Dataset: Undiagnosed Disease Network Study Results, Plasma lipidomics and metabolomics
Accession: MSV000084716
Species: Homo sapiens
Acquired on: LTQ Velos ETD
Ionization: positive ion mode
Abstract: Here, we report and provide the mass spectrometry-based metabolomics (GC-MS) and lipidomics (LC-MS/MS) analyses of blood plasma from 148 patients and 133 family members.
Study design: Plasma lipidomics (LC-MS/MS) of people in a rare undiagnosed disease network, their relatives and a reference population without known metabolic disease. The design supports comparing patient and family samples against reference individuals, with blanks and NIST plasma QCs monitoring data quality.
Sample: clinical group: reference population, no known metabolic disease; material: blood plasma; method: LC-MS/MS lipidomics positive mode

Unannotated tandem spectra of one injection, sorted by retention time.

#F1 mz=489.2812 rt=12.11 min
strong (>30%): 335.1168 317.1061 204.9810 222.9917
medium (5-30%): 291.1274 353.1294 377.2102 133.0857 265.0043
weak (<5%): 187.1003 109.1015 123.1163 123.0803 309.1378 95.0854 123.0417 433.2725 273.1149

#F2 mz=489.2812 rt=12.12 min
strong (>30%): 471.4023 377.1273 317.0964 480.8277 472.3372
medium (5-30%): 335.0203 453.3378 470.5211 433.3519 454.2969 432.2953 429.4003 431.2678 445.3259 428.6738 443.3870 327.1583 357.2736

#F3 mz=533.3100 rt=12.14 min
strong (>30%): 515.4385 516.3532 524.7962
medium (5-30%): 497.4394 403.1398 475.3356 514.5708 473.3891 498.3445 501.6095 487.4739 459.3253 472.6825 445.3456 457.2809 419.2817 433.1470 251.2839

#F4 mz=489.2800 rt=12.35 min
strong (>30%): 471.2838 377.1505 317.0598 480.8882 472.3318
medium (5-30%): 429.1935 431.2253 335.1291 265.1638 445.2617 454.2178 401.2785 453.2330 413.3086 339.3762
weak (<5%): 361.2962 359.3055 243.2463

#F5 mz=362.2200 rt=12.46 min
strong (>30%): 345.1707
medium (5-30%): 344.3063 99.1330 97.1328 327.2288 113.0879 101.0822 302.2472 115.1553 285.2115 123.1469 157.1422 317.2111 111.0348 318.1128
weak (<5%): 133.1336 181.1404 287.0043

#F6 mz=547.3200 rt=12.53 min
strong (>30%): 529.4717 530.3624 528.5640
medium (5-30%): 487.3129 417.1775 489.2863 459.2885 511.3628 512.3862 347.2459 501.3437 538.6685 485.3887 515.5112 343.2039 433.3814 427.2167 471.3244

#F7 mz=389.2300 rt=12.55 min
strong (>30%): 372.2656 371.2769 279.1749 132.1229
medium (5-30%): 167.0824 149.0145 329.1994 269.3305 353.2939 331.2048 296.3583 343.3658 255.2237 370.3192 354.2335 291.2541 277.3234 285.2762

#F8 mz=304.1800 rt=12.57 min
strong (>30%): 287.1499
medium (5-30%): 269.1095 286.2686 169.1478 227.1458 215.1045 99.0979
weak (<5%): 258.1845 109.0895 123.1022 157.1554 276.2697 251.1124 185.2202 241.0710 259.1307 101.0925 127.0002

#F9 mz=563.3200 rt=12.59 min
strong (>30%): 545.4507 503.2336 544.5235
medium (5-30%): 546.3250 505.4058 433.3618 531.4131 528.3499 527.5355 519.3029 449.3464 475.3745 447.3853 489.3380 461.3022 554.6703 551.7177 319.0509

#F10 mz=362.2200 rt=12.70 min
strong (>30%): 345.1914 344.3271
medium (5-30%): 113.0828 99.0663 302.2477 327.2191 101.1146 157.0701 97.1077 132.0673 123.0905 295.2663
weak (<5%): 215.1563 260.2043 169.1402 343.3225 259.2024 115.0560

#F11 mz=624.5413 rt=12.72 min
strong (>30%): 467.3704 327.1974
medium (5-30%): 607.5131 273.1737 221.0802 177.1190 133.0384 606.7310
weak (<5%): 283.1393 309.1916 239.1675 265.0928 141.1107 423.3837 566.4681 589.4238 229.2589 605.9068

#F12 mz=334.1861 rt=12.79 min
strong (>30%): 317.1196 316.2991 171.1623 97.0243
medium (5-30%): 113.0750 99.0966 157.1239 149.0464 101.0828 169.0851 115.0586 215.1400 299.2061 109.0731 155.1363 141.0855 267.2116 111.0610

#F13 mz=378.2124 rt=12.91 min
strong (>30%): 360.3192 361.2439 157.0462 99.0525
medium (5-30%): 115.1169 343.2824 318.2261 97.1169 113.1470 141.1045 359.3725 123.0788 195.1870 111.0549 101.0429 342.2152 159.1726 248.1062

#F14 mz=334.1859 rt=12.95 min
strong (>30%): 317.1653 316.2148 171.0329 101.0164 97.0816
medium (5-30%): 99.0909 115.0683 157.0507 299.2139 113.0448 169.1572 149.0185 215.1771 274.2164 167.0813 109.1233 131.0085 111.0857

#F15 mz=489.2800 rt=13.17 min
strong (>30%): 471.4263 377.1270 480.8672 472.3646 317.1359
medium (5-30%): 429.3298 335.1433 401.0696 431.3899 359.2398 453.3561 443.3871 454.3040 445.1847 341.2027 461.4674 123.0939 347.3538

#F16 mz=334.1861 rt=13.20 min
strong (>30%): 317.2336 316.2434
medium (5-30%): 113.1131 149.1022 115.1033 299.3577 157.1374 109.0956 215.1896 123.1560 169.1046 99.0922 257.1572 274.0906 111.0847 220.1792 167.1895 230.2677

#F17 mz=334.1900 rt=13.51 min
strong (>30%): 317.2087 316.2602 171.1611
medium (5-30%): 215.1454 101.0743 97.1139 299.2388 157.1093 113.1174 169.1967 115.0820 167.0802 99.1153 149.0668 204.0987 111.1409 131.0200 123.1125

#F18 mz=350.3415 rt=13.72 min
strong (>30%): 171.0549 218.1427 332.2145 86.0894
medium (5-30%): 333.2055 112.0435 315.2712 266.2295 290.1003 304.2297 294.2737
weak (<5%): 115.0596 109.0810 157.0930 159.0136 308.2071 182.2271 98.9623

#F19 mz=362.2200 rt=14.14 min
strong (>30%): 345.1833
medium (5-30%): 344.3286 98.9907 97.0883 113.0615 157.0416 132.1229 101.1133 302.2853 260.1915 327.2599 115.1240 141.1536 299.2225 243.1588
weak (<5%): 317.2887 295.2169 259.0014

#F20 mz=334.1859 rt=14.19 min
strong (>30%): 317.1519 316.2495 115.1255 97.1195
medium (5-30%): 99.1089 157.1056 171.0692 299.2026 257.1277 111.1015 101.0417 113.0214 169.1725 215.1357 149.0576 167.0910 131.1328 123.1223

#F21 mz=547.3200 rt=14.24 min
strong (>30%): 529.4611 530.3597 528.5292
medium (5-30%): 417.1306 487.2616 489.2458 305.2068 511.5944 459.3905 512.4120 435.3662 503.2066 262.3014 501.4276 473.4035
weak (<5%): 357.2457 245.2336 177.2196

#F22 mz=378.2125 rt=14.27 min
strong (>30%): 360.2972 361.2894 99.0895 157.0880
medium (5-30%): 97.0391 359.3354 318.0676 112.9792 343.2439 115.1178 248.1567 110.9847 141.1434 123.1277 342.2211 290.1802 137.1217 320.2237

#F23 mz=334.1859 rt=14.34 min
strong (>30%): 317.2526 316.3253
medium (5-30%): 115.0786 101.0843 169.0782 215.1754 97.0657 109.1469 299.2739 123.1325 157.1750 113.0914 111.1023 99.1281 149.0698 167.1335 141.0851 288.1647

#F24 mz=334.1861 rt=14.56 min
strong (>30%): 317.1332 316.2257
medium (5-30%): 171.0676 115.1573 299.0886 99.0896 101.1008 149.1124 113.0210 215.1920 169.1348 109.0556 167.0960 201.0562 111.1403 274.1403 131.1425 141.0592

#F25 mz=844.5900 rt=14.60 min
strong (>30%): 826.4617 784.4680 502.4744 520.5703 827.5419 264.2481 724.5463 714.4281 311.3104
medium (5-30%): 759.5129 785.4816 809.8020 808.9753 733.1215 723.3898 425.3236 726.5913 800.5508

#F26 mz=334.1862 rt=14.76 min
strong (>30%): 317.1563 316.2534 113.0697 157.1488 215.1693
medium (5-30%): 167.1397 171.1463 169.1608 149.1814 306.1889 274.2265 99.0794 125.0760 204.1334 111.0711 109.1420 257.2881 187.0941

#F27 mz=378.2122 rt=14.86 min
strong (>30%): 361.2095 360.3210 99.0820 97.1261 157.1491 115.1459 113.1227
medium (5-30%): 141.1239 101.1291 248.2090 123.1254 317.9306 343.2240 142.1753 195.2390 111.1114 137.1513 231.2305

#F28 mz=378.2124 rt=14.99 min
strong (>30%): 360.2820 361.2427 99.0334 157.1354 343.2583
medium (5-30%): 115.0987 113.1371 318.2482 97.1232 123.1469 248.2311 141.1346 109.1007 101.0410 359.3597 195.1476 125.0179 196.1817

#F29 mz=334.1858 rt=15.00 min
strong (>30%): 317.1899 316.3829 215.2425
medium (5-30%): 99.1012 101.0710 115.1358 157.0995 97.1335 171.0960 169.0463 113.1094 257.1418 123.1599 149.1336 204.1441 167.1046 141.1107 306.2982

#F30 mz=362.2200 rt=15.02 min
strong (>30%): 345.1591 344.3000
medium (5-30%): 157.0647 99.0517 327.1525 113.0564 243.1546 302.1206 123.1664 101.1102 97.0181 231.2145 115.1541 111.0858 133.1407 95.1048 181.1257 260.2095

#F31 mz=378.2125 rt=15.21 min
strong (>30%): 360.3531 361.2899 99.1364 318.1599 157.1074 97.1008 115.0804 113.1308 248.1289
medium (5-30%): 343.1205 123.1325 111.0472 101.1193 141.1083 359.4175 271.1651 159.0943 195.1216

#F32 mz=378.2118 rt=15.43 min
strong (>30%): 361.2391 99.0026 360.2827 157.0697 97.1171 115.0643
medium (5-30%): 113.0776 343.1183 141.1192 101.0808 248.2247 111.0283 318.0912 123.0421 195.2196 290.1683 332.3951 342.2104

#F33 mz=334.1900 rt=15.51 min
strong (>30%): 317.1288 316.2975 101.0449 169.1493
medium (5-30%): 157.1118 113.0607 99.1356 299.2870 215.2128 171.1495 167.0918 115.1507 149.1001 274.2692 111.1407 123.1603 288.3315 141.1344

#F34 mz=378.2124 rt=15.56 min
strong (>30%): 361.2217 360.3706 97.0263 99.0705 157.1877
medium (5-30%): 101.1228 318.1671 113.1355 141.1500 343.1909 195.2089 369.8775 111.0494 336.2976 248.1736 342.3333 331.2120 369.2099

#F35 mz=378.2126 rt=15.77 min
strong (>30%): 361.2564 360.2535 99.1063 157.0829 97.0432 318.1443
medium (5-30%): 248.2130 115.0961 343.2627 123.1084 101.1412 113.1169 141.0780 109.0963 111.1136 195.0846 142.1852 320.2939

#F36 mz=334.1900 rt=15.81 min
strong (>30%): 317.2234 316.2157 101.0742 215.2078
medium (5-30%): 97.1151 169.1716 115.0851 171.2078 113.0928 299.2000 157.1902 274.2439 149.0894 111.1325 123.1245 141.0157 276.1379 187.1354

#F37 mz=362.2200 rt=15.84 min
strong (>30%): 345.1544 344.2711
medium (5-30%): 327.1872 99.0890 132.1560 302.1753 113.0615 97.0730 157.0845 243.1707 101.0430 151.0637 260.2155 133.1564 215.1322 334.3073 287.0757 232.2303

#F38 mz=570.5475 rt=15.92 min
strong (>30%): 272.3028 225.1766 553.4565
medium (5-30%): 254.2711 311.3431 496.5578 328.3216 135.0673 552.5045 514.4695 271.2974 149.1783 215.0632
weak (<5%): 371.2106 121.1575 207.2177 137.1833 283.2742

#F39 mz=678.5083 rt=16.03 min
strong (>30%): 184.0565 661.4871
medium (5-30%): 185.0312 605.3741 623.3751
weak (<5%): 607.3627 186.0343 662.6174 551.3346

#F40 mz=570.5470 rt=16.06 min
strong (>30%): 272.2887 225.1868
medium (5-30%): 254.3194 328.3154 553.4102 496.5741 135.0788 149.1336
weak (<5%): 137.0826 123.1070 207.2016 151.1069 311.3867 125.0799 552.3459 215.1496 153.1733 163.1557

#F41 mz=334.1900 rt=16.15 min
strong (>30%): 317.1504 316.2458 215.1169 169.1606 115.0936 157.1926 101.1268
medium (5-30%): 171.1543 97.0943 167.1026 149.1213 299.1555 99.1352 109.1288 204.2170 292.3309 271.2691 123.1467

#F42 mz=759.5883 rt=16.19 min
strong (>30%): 741.5785 504.1949 281.0568 699.5126 629.4208 742.5166 503.1562 700.8508 701.5553 184.0116 282.0884 671.6396 574.6356 283.1849
medium (5-30%): 715.5014 571.7041 724.5170 354.9582

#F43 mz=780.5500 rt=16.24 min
strong (>30%): 184.0303
medium (5-30%): 724.5259 464.2271
weak (<5%): 639.5394 626.5697 491.3168 762.5944 538.3984 299.2020 482.1591 723.5926 509.2547 556.3672 346.3269 328.2254 417.1606 210.9680 435.2204

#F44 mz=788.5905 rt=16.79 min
strong (>30%): 184.0732
medium (5-30%): 502.3297 444.2156 569.4182 688.4445 535.7574 379.2408 303.7624 255.0467 265.9898 385.9424 120.9680
weak (<5%): 95.0848 490.0013

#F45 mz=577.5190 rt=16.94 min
strong (>30%): 577.5261 265.2419
medium (5-30%): 239.2077 247.2268 237.1910 503.5011 321.3821 137.1436 151.1802 267.2150 149.1779
weak (<5%): 559.6232 165.1372 123.1398 163.1239 221.2829 568.8358 558.7897

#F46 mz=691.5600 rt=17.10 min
strong (>30%): 184.0401
medium (5-30%): 185.0496 673.5981 186.0515 672.5507

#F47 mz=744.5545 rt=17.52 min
strong (>30%): 184.0623
medium (5-30%): 619.4937 620.4921
weak (<5%): 684.4973 727.6951 726.6812 685.5538 482.3208

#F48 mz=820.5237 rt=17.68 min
strong (>30%): 162.9558 761.4500
medium (5-30%): 820.5191 184.0736 599.5037 319.1951
weak (<5%): 637.4660 542.2926 185.0772 502.3281 263.2350 443.1925

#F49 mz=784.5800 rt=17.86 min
strong (>30%): 184.0693
medium (5-30%): 724.5297 185.0447 725.5161
weak (<5%): 723.4791 186.0310

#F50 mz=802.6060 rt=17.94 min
strong (>30%): 184.0735 444.2193 619.4642 682.4496
medium (5-30%): 619.5187 146.9820 445.2232 618.5246 683.4563 503.2924 652.4396 185.0773 282.0416 653.4499 743.4576 502.3291 597.4881 502.5100

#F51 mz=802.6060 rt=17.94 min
strong (>30%): 744.6441 743.5993
medium (5-30%): 742.6378 503.4157 619.6647
weak (<5%): 444.3484 682.4702 784.7372 683.6071 742.0338 785.6749 184.0873 783.7545 504.3873 745.3964 445.3513 502.4448 652.6279

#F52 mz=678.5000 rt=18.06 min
strong (>30%): 537.4789 184.0736
medium (5-30%): 536.4772 535.4745 678.5087 109.1012
weak (<5%): 323.2569 133.0862 311.2958 209.1895 95.0849 110.1060 291.2343 461.0253 121.1021 96.9923 496.7918 103.9285

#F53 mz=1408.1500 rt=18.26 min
strong (>30%): 704.6594 703.7273 887.7400 886.7842
medium (5-30%): 705.6014 888.6974
weak (<5%): 718.6917 686.6591 717.7040 685.6408 367.1730 807.7423

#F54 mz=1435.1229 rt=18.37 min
strong (>30%): 915.6473 732.6331 703.6404 916.6246
medium (5-30%): 733.6089 704.6295 746.6406
weak (<5%): 717.6133 747.6227 685.6895 835.7306 886.7065 856.6158 718.6172

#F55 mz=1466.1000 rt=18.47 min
strong (>30%): 733.6349 732.6536 734.6189
medium (5-30%): 747.6458 746.6429 748.6648 916.7651
weak (<5%): 1407.2291 915.7151 917.8514 1406.2389 818.7028 817.6949 857.7697

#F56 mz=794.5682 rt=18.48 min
strong (>30%): 184.0527 734.5570
medium (5-30%): 735.5421 610.5535 611.5037 733.5515
weak (<5%): 754.6794 185.0434 609.6815 755.6086 518.3787

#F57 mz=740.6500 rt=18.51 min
strong (>30%): 184.1009
medium (5-30%): 185.0290 722.7269 599.6067 186.0494 681.5150
weak (<5%): 721.8309 711.2435 710.5363 723.6561

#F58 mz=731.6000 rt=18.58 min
strong (>30%): 184.0383
medium (5-30%): 185.0578 713.6436 186.0690 682.3577

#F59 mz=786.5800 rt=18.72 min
strong (>30%): 184.0736 185.0772 186.0779
medium (5-30%): 187.0814
weak (<5%): 124.9999 645.4866 127.0041 164.0086

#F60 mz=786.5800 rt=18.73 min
strong (>30%): 184.0559 185.0377
medium (5-30%): 186.0462 743.5308 645.5685
weak (<5%): 187.0745 498.4711
